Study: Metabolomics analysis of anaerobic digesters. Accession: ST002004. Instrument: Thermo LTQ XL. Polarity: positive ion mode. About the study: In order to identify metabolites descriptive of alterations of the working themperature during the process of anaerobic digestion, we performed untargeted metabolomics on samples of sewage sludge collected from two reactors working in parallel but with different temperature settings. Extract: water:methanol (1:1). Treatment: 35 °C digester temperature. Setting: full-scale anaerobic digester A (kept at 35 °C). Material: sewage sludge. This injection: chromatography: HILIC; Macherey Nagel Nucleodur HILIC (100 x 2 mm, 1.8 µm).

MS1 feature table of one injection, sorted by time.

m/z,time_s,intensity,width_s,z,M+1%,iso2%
60.044,152,2.3e5,8,-,-,-
268.096,152,1.6e4,9,-,-,-
81.987,152,1.4e4,15,-,-,-
64.015,153,2.3e5,10,-,-,-
137.043,154,2.9e4,7,-,-,-
130.159,155,1.4e4,5,-,-,-
252.113,156,2.9e4,5,-,-,-
268.099,156,2.8e4,18,-,-,-
252.105,157,2.7e4,11,-,-,-
118.086,157,1.2e4,28,-,-,-
179.972,157,1.1e4,12,-,-,-
82.052,157,8.8e3,16,-,-,-
137.043,158,4.5e4,8,-,-,-
253.106,158,3.1e4,23,-,-,-
252.103,158,2.8e4,12,-,-,-
252.115,158,2.2e4,27,-,-,-
301.205,158,2.1e4,48,-,-,-
96.921,159,1.1e4,26,-,-,-
59.060,160,2.1e5,13,-,-,-
114.091,160,1.0e4,38,-,-,-
137.038,160,9.6e3,16,-,-,-
244.190,160,8.8e3,23,-,-,-
287.116,161,4.1e4,26,-,-,-
145.097,161,2.6e4,27,-,-,-
254.113,161,1.1e4,20,-,-,-
89.079,161,1.0e4,13,-,-,-
79.989,162,3.4e5,6,-,-,-
269.101,162,2.5e4,34,-,-,-
138.049,165,1.4e5,16,-,-,-
148.096,165,3.2e4,37,-,-,-
321.131,165,1.2e4,24,-,-,-
496.420,166,9.6e3,6,-,-,-
79.989,166,3.9e5,3,1,1,-
268.112,166,2.3e4,10,-,-,-
268.097,166,2.2e4,22,-,-,-
252.116,166,1.4e4,6,-,-,-
111.066,167,2.1e4,16,-,-,-
224.114,167,1.6e4,33,-,-,-
270.107,167,1.3e4,19,-,-,-
503.377,167,1.1e4,9,-,-,-
79.989,168,3.4e5,5,1,2,-
273.084,168,2.5e4,28,-,-,-
404.142,168,1.1e4,26,-,-,-
268.110,169,2.6e4,29,-,-,-
287.116,170,4.0e4,9,-,-,-
74.096,170,3.9e4,142,-,-,-
90.055,171,9.1e3,17,-,-,-
137.054,172,9.2e3,10,-,-,-
96.921,173,1.2e4,6,-,-,-
175.001,174,3.4e4,35,-,-,-
157.993,174,2.8e4,27,-,-,-
60.044,175,2.7e5,22,-,-,-
711.070,175,1.5e4,33,-,-,-
159.027,175,1.0e4,27,-,-,-
123.092,176,8.8e3,8,-,-,-
154.072,177,1.1e4,31,-,-,-
270.108,177,1.1e4,9,-,-,-
59.060,177,2.3e5,14,-,-,-
64.015,179,2.8e5,16,-,-,-
137.040,179,2.3e4,8,-,-,-
274.267,179,1.6e4,11,-,-,-
137.043,180,5.5e4,9,-,-,-
137.050,181,3.4e4,12,-,-,-
137.092,183,1.2e4,68,-,-,-
195.098,183,1.0e4,42,-,-,-
69.044,184,1.2e5,18,-,-,-
142.016,184,4.7e4,44,-,-,-
138.049,185,2.1e5,8,-,-,-
138.042,185,3.4e4,65,-,-,-
59.060,186,2.1e5,9,-,-,-
144.982,186,1.4e5,40,-,-,-
272.100,186,2.4e4,34,-,-,-
81.988,186,2.2e4,31,-,-,-
136.999,186,1.1e4,70,-,-,-
175.020,186,1.1e4,31,-,-,-
138.049,187,2.2e5,36,1,7,-
358.039,188,1.1e4,39,-,-,-
88.075,188,2.2e5,25,-,-,-
286.119,188,1.9e4,4,-,-,-
64.015,189,2.8e5,11,1,2,-
60.044,189,2.7e5,7,-,-,-
141.032,190,9.4e3,59,-,-,-
505.178,192,1.3e4,25,-,-,-
311.146,194,2.2e4,39,-,-,-
64.015,195,4.0e5,8,-,-,-
60.044,195,3.1e5,16,-,-,-
217.154,195,1.1e4,29,-,-,-
69.044,196,1.5e5,17,-,-,-
291.048,197,6.3e4,49,-,-,-
81.988,197,1.9e4,14,-,-,-
388.147,197,1.8e4,28,-,-,-
253.093,198,2.7e5,39,-,-,-
137.043,198,5.3e4,5,-,-,-
137.040,198,1.4e4,8,-,-,-
112.895,198,1.1e4,35,-,-,-
199.038,198,9.3e3,24,-,-,-
64.015,201,3.1e5,10,-,-,-
254.096,201,1.9e4,38,-,-,-
199.180,201,1.1e4,10,-,-,-
59.060,202,2.1e5,4,-,-,-
290.268,202,2.7e4,98,-,-,-
163.017,202,1.8e4,34,-,-,-
275.075,202,1.2e4,35,-,-,-
88.075,203,2.5e5,16,-,-,-
181.027,203,1.4e4,18,-,-,-
389.257,203,1.3e4,5,-,-,-
159.043,204,8.8e4,69,-,-,-
81.044,205,1.2e4,29,-,-,-
235.082,205,1.2e4,25,-,-,-
60.044,207,2.7e5,6,-,-,-
356.041,208,2.8e4,38,-,-,-
99.055,208,1.0e4,40,-,-,-
140.081,209,9.1e3,41,-,-,-
69.044,210,1.5e5,8,-,-,-
60.044,210,3.4e5,10,1,1,-
111.066,210,2.7e4,52,-,-,-
195.122,210,1.2e4,13,-,-,-
154.086,210,9.3e3,47,-,-,-
105.042,211,1.0e4,10,-,-,-
378.148,211,9.5e3,43,-,-,-
59.060,212,2.1e5,14,-,-,-
276.280,212,1.2e4,27,-,-,-
114.091,213,1.3e4,23,-,-,-
88.075,214,2.3e5,4,-,-,-
327.201,214,2.3e4,42,-,-,-
345.231,214,1.8e4,51,-,-,-
558.435,215,1.5e4,19,1,37,-
136.061,216,3.2e5,7,-,-,-
359.069,216,1.6e4,13,-,-,-
365.157,218,1.8e4,35,-,-,-
144.982,219,1.6e5,41,1,4,-
137.051,219,1.1e4,18,-,-,-
137.065,219,1.1e4,17,-,-,-
64.015,220,3.4e5,12,1,2,-
344.227,220,1.3e5,56,-,-,-
137.043,221,4.4e4,10,-,-,-
377.145,221,4.3e4,47,-,-,-
83.060,221,2.9e4,44,-,-,-
151.096,221,1.2e4,17,-,-,-
195.122,222,1.1e4,6,-,-,-
88.075,223,2.6e5,13,-,-,-
203.139,223,1.2e4,24,-,-,-
60.044,225,3.1e5,7,-,-,-
164.037,227,1.6e4,24,-,-,-
286.118,227,1.5e4,7,-,-,-
64.015,228,3.0e5,5,-,-,-
287.116,228,5.0e4,59,-,-,-
415.324,228,1.0e4,27,-,-,-
269.080,228,9.2e3,16,-,-,-
276.280,229,1.0e4,10,-,-,-
394.352,229,9.1e3,33,-,-,-
164.110,230,1.3e5,41,-,-,-
225.054,230,4.7e4,129,-,-,-
59.060,231,2.1e5,10,1,2,-
105.042,231,1.0e4,16,-,-,-
118.086,232,1.7e4,42,-,-,-
69.044,233,1.6e5,27,-,-,-
88.075,233,2.7e5,7,-,-,-
713.067,233,9.0e3,27,-,-,-
372.036,234,1.9e4,57,-,-,-
284.098,234,1.5e4,39,-,-,-
126.066,235,2.4e4,20,-,-,-
99.055,235,9.6e3,24,-,-,-
137.043,236,2.8e4,16,-,-,-
137.048,236,2.1e4,6,-,-,-
242.113,237,3.5e4,40,-,-,-
274.267,237,1.4e4,19,-,-,-
330.336,237,1.2e4,45,-,-,-
88.075,238,3.0e5,4,-,-,-
242.080,238,3.3e4,125,-,-,-
307.043,239,5.2e4,62,1,13,-
105.042,239,1.1e4,20,-,-,-
288.289,239,8.8e3,38,-,-,-
88.075,241,2.7e5,3,-,-,-
371.227,241,1.3e4,9,-,-,-
286.108,241,8.8e3,9,-,-,-
144.982,242,1.7e5,16,1,3,-
287.116,242,5.5e4,14,-,-,-
60.044,243,3.8e5,17,-,-,-
59.060,244,2.4e5,19,1,2,-
126.066,244,4.5e4,29,-,-,-
226.180,244,1.3e4,9,-,-,-
328.321,244,1.1e4,31,-,-,-
244.190,245,4.9e4,7,-,-,-
165.113,246,8.7e3,52,-,-,-
276.280,249,1.6e4,13,-,-,-
189.123,249,9.4e3,17,-,-,-
221.113,250,9.8e3,10,-,-,-
554.193,250,9.0e3,26,-,-,-
259.107,255,1.3e4,63,-,-,-
268.097,255,1.2e4,22,-,-,-
60.044,256,3.0e5,4,1,2,-
144.982,256,1.7e5,10,-,-,-
258.242,256,2.8e4,115,-,-,-
105.042,256,1.6e4,17,-,-,-
274.279,257,1.8e4,9,-,-,-
199.180,257,1.0e4,55,-,-,-
59.060,258,2.7e5,11,1,2,-
164.110,258,1.7e5,11,-,-,-
151.096,258,1.5e4,59,-,-,-
114.091,259,1.2e4,55,-,-,-
333.263,260,1.7e4,8,-,-,-
142.016,261,6.0e4,29,-,-,-
389.257,261,1.7e4,51,-,-,-
374.034,261,9.8e3,20,-,-,-
159.043,262,1.3e5,59,-,-,-
372.347,262,1.2e4,21,-,-,-
164.110,263,1.6e5,6,-,-,-
96.921,264,1.0e4,12,-,-,-
69.044,265,1.8e5,29,-,-,-
74.096,265,3.5e4,11,-,-,-
80.948,265,1.1e4,7,-,-,-
152.959,265,1.0e4,10,-,-,-
388.254,266,9.1e4,74,-,-,-
302.305,266,2.0e4,84,-,-,-
162.946,266,2.0e4,35,-,-,-
409.183,266,1.3e4,57,-,-,-
60.044,267,3.0e5,6,-,-,-
124.086,267,1.5e4,5,-,-,-
269.107,267,1.3e4,16,-,-,-
131.117,267,1.0e4,16,-,-,-
88.075,267,3.1e5,18,1,3,-
286.119,267,3.0e4,4,-,-,-
274.279,267,3.0e4,6,-,-,-
105.042,267,1.2e4,28,-,-,-
291.070,267,1.2e4,18,-,-,-
143.081,267,1.1e4,12,-,-,-
139.049,267,1.0e4,7,-,-,-
391.284,267,8.7e3,54,-,-,-
350.326,267,8.7e3,39,-,-,-
300.053,268,1.2e4,56,-,-,-
165.113,268,1.1e4,15,-,-,-
64.015,270,3.4e5,3,-,-,-
146.980,270,8.0e4,25,-,-,-
59.060,271,2.4e5,6,-,-,-
64.015,272,3.3e5,6,1,2,-
164.110,272,1.6e5,6,-,-,-
74.096,272,4.5e4,134,-,-,-
60.044,273,3.8e5,16,-,-,-
82.052,273,9.8e3,6,-,-,-
59.060,274,2.4e5,10,-,-,-
144.982,275,2.8e5,4,-,-,-
142.016,276,7.0e4,59,-,-,-
114.091,276,1.7e4,15,-,-,-
60.044,277,3.1e5,6,-,-,-
83.060,277,2.9e4,50,-,-,-
380.191,277,1.4e4,14,-,-,-
286.108,277,1.4e4,19,-,-,-
103.955,277,8.9e3,13,-,-,-
88.075,278,2.8e5,8,-,-,-
141.032,279,1.1e4,33,-,-,-
144.982,279,3.3e5,5,-,-,-
268.097,279,1.3e4,18,-,-,-
213.054,279,9.2e3,39,-,-,-
103.955,280,9.9e3,7,-,-,-
59.060,281,2.7e5,13,-,-,-
118.086,281,1.8e4,23,-,-,-
69.044,282,1.7e5,7,-,-,-
129.065,282,1.3e4,59,-,-,-
159.043,284,1.2e5,45,-,-,-
199.038,284,1.1e4,17,-,-,-
251.077,285,1.3e4,46,-,-,-
272.258,285,1.1e4,9,-,-,-
59.060,286,2.5e5,7,-,-,-
286.119,286,2.0e4,6,-,-,-
274.266,286,1.7e4,26,-,-,-
112.050,286,1.1e4,10,-,-,-
590.424,287,9.6e3,18,-,-,-
198.922,287,9.2e3,10,-,-,-
111.066,288,1.3e4,9,-,-,-
88.075,289,2.9e5,13,-,-,-
268.097,291,1.2e4,14,-,-,-
181.027,294,1.3e4,10,-,-,-
59.060,295,2.8e5,10,-,-,-
164.110,295,2.1e5,21,-,-,-
166.072,297,1.4e4,25,-,-,-
263.009,297,1.3e4,37,-,-,-
288.253,297,9.2e3,24,-,-,-
60.044,299,3.7e5,19,-,-,-
88.075,299,2.7e5,6,-,-,-
161.092,299,2.8e4,23,-,-,-
274.280,300,2.3e4,31,-,-,-
59.060,301,2.8e5,7,1,2,-
123.092,302,1.8e4,8,-,-,-
175.107,302,1.8e4,18,-,-,-
516.246,302,1.4e4,10,-,-,-
279.159,302,1.1e4,20,-,-,-
113.070,303,9.3e3,6,-,-,-
168.933,304,1.2e4,44,-,-,-
504.331,305,9.2e3,11,-,-,-
112.050,306,2.1e5,6,-,-,-
515.243,306,4.3e4,9,-,-,-
414.321,306,3.9e4,83,-,-,-
152.959,306,2.5e4,7,-,-,-
526.430,306,1.4e4,16,-,-,-
350.290,306,1.3e4,16,-,-,-
149.022,306,1.0e4,17,-,-,-
96.921,306,9.3e3,26,-,-,-
274.266,307,2.7e4,15,-,-,-
111.066,307,2.0e4,5,-,-,-
512.415,307,8.8e3,26,-,-,-
145.097,308,1.8e4,50,-,-,-
112.050,309,3.6e5,3,-,-,-
333.263,309,1.4e4,20,-,-,-
372.347,309,1.2e4,24,-,-,-
59.060,310,3.4e5,5,-,-,-
69.044,310,2.1e5,12,-,-,-
81.987,310,4.7e4,10,-,-,-
103.955,310,2.0e4,11,-,-,-
105.042,310,1.8e4,21,-,-,-
455.349,310,1.2e4,44,-,-,-
415.324,310,9.2e3,42,-,-,-
81.044,310,9.1e3,43,-,-,-
496.420,310,9.0e3,45,-,-,-
60.044,311,3.8e5,8,-,-,-
146.980,311,2.3e5,27,-,-,-
407.167,311,1.0e4,9,-,-,-
103.955,312,1.2e4,7,-,-,-
88.075,313,2.1e5,5,1,3,-
101.071,313,6.2e4,97,-,-,-
162.946,313,1.8e4,11,-,-,-
288.117,313,1.1e4,13,-,-,-
274.267,313,3.5e4,28,-,-,-
274.260,314,1.6e4,12,-,-,-
181.028,314,1.3e4,13,-,-,-
179.972,315,1.6e4,18,-,-,-
130.159,315,9.2e3,6,-,-,-
60.044,316,3.1e5,5,-,-,-
207.159,316,1.3e4,11,-,-,-
274.257,316,9.0e3,17,-,-,-
386.238,317,4.2e4,57,-,-,-
112.896,317,1.1e4,7,-,-,-
274.296,317,1.0e4,11,-,-,-
105.953,317,9.2e3,29,-,-,-
260.933,318,2.8e4,85,-,-,-
80.993,318,1.3e4,22,-,-,-
177.032,319,3.4e4,43,-,-,-
163.998,319,1.2e4,11,-,-,-
198.923,319,1.2e4,28,-,-,-
275.269,319,1.1e4,16,-,-,-
111.066,320,2.8e4,45,-,-,-
433.283,320,1.7e4,35,-,-,-
152.056,321,1.7e5,6,-,-,-
81.988,321,5.5e4,52,-,-,-
269.080,321,3.5e4,65,-,-,-
370.295,321,3.2e4,123,-,-,-
404.249,321,2.9e4,38,-,-,-
274.287,321,2.0e4,38,-,-,-
277.960,321,1.8e4,63,-,-,-
251.069,321,1.4e4,30,-,-,-
274.339,321,1.0e4,33,-,-,-
274.209,321,1.0e4,32,-,-,-
181.028,322,1.9e4,22,-,-,-
286.121,322,1.3e4,25,-,-,-
468.389,322,9.0e3,68,-,-,-
59.060,322,3.5e5,9,-,-,-
274.292,322,1.2e4,7,-,-,-
103.955,323,2.0e4,14,-,-,-
146.980,325,3.2e5,21,-,-,-
408.332,325,1.4e4,23,-,-,-
453.208,326,1.8e4,17,-,-,-
114.091,326,1.7e4,23,-,-,-
415.325,326,1.2e4,9,-,-,-
287.117,327,9.6e4,80,-,-,-
432.280,327,7.7e4,56,-,-,-
288.110,327,5.3e4,121,-,-,-
113.053,327,2.7e4,6,-,-,-
59.060,328,3.8e5,5,-,-,-
83.060,328,3.6e4,30,-,-,-
274.281,329,4.7e4,30,-,-,-
286.107,329,1.2e4,34,-,-,-
195.122,329,1.1e4,46,-,-,-
131.081,329,8.8e3,19,-,-,-
69.044,330,1.9e5,7,-,-,-
105.042,330,2.2e4,32,-,-,-
294.154,330,2.1e4,12,-,-,-
205.118,330,1.3e4,24,-,-,-
274.279,331,6.8e4,34,-,-,-
118.086,331,1.8e4,9,-,-,-
165.109,331,1.7e4,51,-,-,-
277.128,331,1.5e4,23,-,-,-
275.272,332,1.2e4,32,-,-,-
274.253,332,9.5e3,13,-,-,-
274.291,332,8.8e3,5,-,-,-
286.105,333,1.3e4,43,-,-,-
105.954,333,1.2e4,21,-,-,-
228.093,333,9.8e3,13,-,-,-
275.283,333,9.7e3,8,-,-,-
274.252,333,9.5e3,9,-,-,-
553.209,334,1.5e4,39,-,-,-
242.284,334,1.1e4,17,-,-,-
274.269,335,8.4e4,7,-,-,-
130.159,335,1.8e4,8,-,-,-
103.946,335,8.7e3,24,-,-,-
60.044,336,3.6e5,10,-,-,-
103.955,336,2.3e4,15,-,-,-
141.065,336,9.1e3,6,-,-,-
165.113,337,2.9e4,6,-,-,-
513.204,337,2.8e4,17,-,-,-
268.096,337,1.7e4,29,-,-,-
